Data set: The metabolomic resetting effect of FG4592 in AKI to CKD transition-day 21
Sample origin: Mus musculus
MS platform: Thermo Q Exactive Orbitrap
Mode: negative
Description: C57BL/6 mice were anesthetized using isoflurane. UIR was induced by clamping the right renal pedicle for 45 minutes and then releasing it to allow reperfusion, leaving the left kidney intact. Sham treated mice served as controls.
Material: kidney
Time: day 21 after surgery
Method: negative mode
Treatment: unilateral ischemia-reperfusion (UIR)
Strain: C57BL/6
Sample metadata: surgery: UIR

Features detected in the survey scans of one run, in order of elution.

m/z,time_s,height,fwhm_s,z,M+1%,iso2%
409.237,814,4.8e5,7,1,24,-
449.175,814,4.8e5,9,-,-,-
524.094,814,2.4e5,54,1,39,-
356.281,814,2.0e5,6,-,-,-
485.093,814,1.4e5,6,-,-,-
135.019,814,1.3e5,53,-,-,-
804.571,814,1.2e5,30,-,-,-
138.959,814,1.1e5,39,-,-,-
118.040,814,9.9e4,17,-,-,-
100.924,814,9.7e4,45,-,-,-
171.138,814,9.3e4,8,-,-,-
404.130,814,9.0e4,14,-,-,-
582.378,814,8.7e4,17,-,-,-
174.022,814,8.1e4,17,-,-,-
91.002,814,7.9e4,19,-,-,-
160.060,814,7.7e4,46,-,-,-
227.077,815,2.2e5,134,-,-,-
309.208,815,1.8e5,11,-,-,-
465.057,815,1.2e5,28,-,-,-
640.294,815,1.2e5,20,-,-,-
311.223,815,1.0e5,17,-,-,-
146.965,815,9.9e4,16,-,-,-
126.928,815,7.0e4,60,-,-,-
138.001,815,6.1e4,29,-,-,-
185.092,815,5.4e4,14,-,-,-
280.237,815,5.3e4,9,-,-,-
498.264,817,4.4e5,9,-,-,-
539.076,817,2.2e5,59,-,-,-
609.215,817,2.0e5,11,-,-,-
112.022,817,1.6e5,120,-,-,-
211.061,817,8.1e4,23,-,-,-
560.331,817,8.0e4,18,-,-,-
256.072,817,8.0e4,32,-,-,-
194.081,818,4.8e5,9,-,-,-
305.213,818,2.0e5,5,-,-,-
150.000,818,8.3e4,81,-,-,-
876.578,818,8.1e4,9,-,-,-
215.051,818,4.0e4,13,-,-,-
535.305,820,1.7e5,9,-,-,-
193.050,820,1.2e5,121,-,-,-
153.867,820,7.5e4,8,-,-,-
178.086,820,6.8e4,11,-,-,-
212.999,820,5.7e4,17,-,-,-
158.045,820,4.5e4,13,-,-,-
371.066,821,3.7e5,13,-,-,-
291.200,821,2.2e5,8,-,-,-
289.088,821,1.7e5,8,-,-,-
753.228,823,4.4e5,10,-,-,-
295.228,823,3.6e5,6,-,-,-
375.185,823,1.1e5,17,-,-,-
257.212,823,8.9e4,20,-,-,-
154.946,823,7.1e4,9,-,-,-
159.938,823,5.9e4,10,-,-,-
190.014,823,5.9e4,19,-,-,-
128.958,823,5.9e4,19,-,-,-
408.298,823,5.2e4,11,-,-,-
357.123,824,2.9e5,8,-,-,-
311.118,824,1.6e5,6,-,-,-
653.163,824,1.4e5,34,-,-,-
216.853,824,1.4e5,23,-,-,-
656.343,824,1.3e5,6,-,-,-
435.252,824,1.3e5,13,-,-,-
486.148,824,1.3e5,28,-,-,-
371.156,824,1.1e5,20,-,-,-
541.074,824,7.6e4,29,-,-,-
818.556,824,7.1e4,45,-,-,-
349.242,824,7.1e4,43,-,-,-
878.592,824,4.8e4,6,-,-,-
88.039,826,5.0e5,122,-,-,-
481.333,826,3.2e5,11,1,38,-
351.186,826,2.8e5,9,-,-,-
515.125,826,1.1e5,22,-,-,-
554.383,826,9.1e4,22,-,-,-
519.177,826,7.7e4,26,-,-,-
111.007,826,7.0e4,17,-,-,-
575.185,826,6.8e4,31,-,-,-
299.259,828,1.7e5,17,-,-,-
395.257,828,1.6e5,6,-,-,-
232.924,828,1.4e5,9,-,-,-
192.066,828,1.1e5,18,-,-,-
845.574,828,8.9e4,20,1,65,-
287.089,828,8.9e4,54,-,-,-
165.055,828,8.2e4,28,-,-,-
118.014,828,8.0e4,28,-,-,-
193.086,828,6.2e4,14,-,-,-
196.984,828,6.2e4,25,-,-,-
461.099,829,5.1e5,39,1,31,21
347.011,829,4.0e5,11,1,18,-
106.003,829,2.6e5,80,-,-,-
267.233,829,2.5e5,17,-,-,-
848.604,829,1.6e5,26,-,-,-
92.673,829,1.3e5,19,-,-,-
639.201,829,9.6e4,23,-,-,-
585.082,829,8.3e4,37,-,-,-
165.066,829,7.8e4,15,-,-,-
157.900,829,7.2e4,31,-,-,-
707.388,829,6.3e4,8,-,-,-
166.934,829,6.3e4,20,-,-,-
165.934,831,4.9e5,26,-,-,-
312.255,831,3.8e5,8,-,-,-
161.009,831,3.6e5,87,-,-,-
403.127,831,3.4e5,48,-,-,-
783.503,831,2.8e5,48,-,-,-
249.150,831,2.8e5,14,-,-,-
800.547,831,2.1e5,52,-,-,-
379.269,831,1.9e5,59,-,-,-
339.233,831,1.9e5,31,-,-,-
562.316,831,1.8e5,9,-,-,-
509.101,831,1.5e5,43,-,-,-
233.154,831,1.5e5,12,-,-,-
683.425,831,1.4e5,22,-,-,-
180.841,831,1.2e5,42,-,-,-
128.070,831,1.1e5,34,-,-,-
373.236,831,8.3e4,8,-,-,-
164.034,831,7.8e4,29,-,-,-
641.377,831,7.5e4,26,-,-,-
223.082,831,7.3e4,26,-,-,-
293.176,831,6.5e4,22,-,-,-
540.350,831,4.1e4,19,-,-,-
624.226,832,5.0e5,6,-,-,-
351.255,832,2.2e5,11,-,-,-
546.282,832,1.9e5,6,-,-,-
403.307,832,1.7e5,32,-,-,-
133.998,832,1.6e5,49,-,-,-
561.224,832,1.5e5,25,1,49,-
297.119,832,1.2e5,35,-,-,-
95.024,832,1.1e5,156,-,-,-
812.545,832,1.0e5,45,-,-,-
257.070,832,7.7e4,18,-,-,-
621.190,832,7.0e4,15,-,-,-
169.015,832,6.3e4,15,-,-,-
738.510,832,3.6e4,14,-,-,-
125.927,834,5.6e5,103,-,-,-
215.009,834,5.2e5,229,1,13,-
828.577,834,3.6e5,52,1,46,-
121.003,834,3.5e5,73,-,-,-
151.060,834,3.1e5,121,-,-,-
283.265,834,2.8e5,54,1,28,-
434.265,834,2.0e5,19,-,-,-
437.268,834,2.0e5,7,-,-,-
139.014,834,1.6e5,49,-,-,-
151.998,834,1.5e5,40,-,-,-
820.573,834,1.3e5,38,-,-,-
281.249,834,1.1e5,28,-,-,-
140.034,834,1.1e5,37,-,-,-
327.234,834,1.1e5,31,-,-,-
102.055,834,1.0e5,15,-,-,-
142.086,834,1.0e5,46,-,-,-
669.451,834,9.4e4,14,-,-,-
151.050,834,8.4e4,40,-,-,-
854.587,834,8.2e4,12,-,-,-
488.316,834,7.2e4,11,-,-,-
291.197,834,6.5e4,9,-,-,-
353.980,834,6.4e4,17,-,-,-
134.899,834,6.4e4,15,-,-,-
164.074,834,3.7e4,14,-,-,-
491.305,835,1.8e5,23,-,-,-
862.599,835,1.8e5,22,1,49,-
150.990,835,1.7e5,45,-,-,-
197.066,835,1.6e5,35,-,-,-
786.507,835,1.6e5,22,-,-,-
491.313,835,1.5e5,23,-,-,-
844.573,835,1.4e5,42,-,-,-
485.093,835,1.2e5,12,-,-,-
746.555,835,1.2e5,17,-,-,-
586.328,835,1.0e5,14,-,-,-
812.581,835,9.6e4,26,-,-,-
684.426,835,7.8e4,15,-,-,-
267.197,835,7.6e4,7,-,-,-
597.154,835,6.2e4,15,-,-,-
323.223,837,4.0e5,6,-,-,-
450.135,837,2.0e5,46,-,-,-
151.014,837,1.8e5,46,-,-,-
671.467,837,1.2e5,51,-,-,-
456.254,837,1.1e5,40,-,-,-
528.321,837,8.9e4,12,-,-,-
580.235,837,7.6e4,8,-,-,-
127.050,837,7.4e4,35,-,-,-
417.211,837,7.2e4,8,-,-,-
312.095,837,6.4e4,11,-,-,-
327.113,838,4.2e5,45,1,21,-
118.003,838,2.7e5,65,-,-,-
570.341,838,2.1e5,18,1,39,-
109.998,838,1.9e5,79,-,-,-
830.591,838,1.4e5,57,-,-,-
319.228,838,1.2e5,9,-,-,-
836.540,838,1.0e5,20,-,-,-
174.022,838,9.2e4,6,-,-,-
94.979,838,8.5e4,9,-,-,-
595.383,838,7.8e4,9,-,-,-
523.332,838,5.8e4,26,-,-,-
443.248,840,2.8e5,8,-,-,-
852.575,840,2.5e5,59,-,-,-
157.918,840,2.3e5,26,-,-,-
449.313,840,2.2e5,37,-,-,-
554.337,840,2.0e5,26,-,-,-
405.304,840,1.2e5,8,-,-,-
147.044,840,1.0e5,51,-,-,-
112.039,840,7.5e4,14,-,-,-
584.394,840,7.0e4,6,-,-,-
122.837,840,6.9e4,14,-,-,-
656.192,840,5.1e4,17,-,-,-
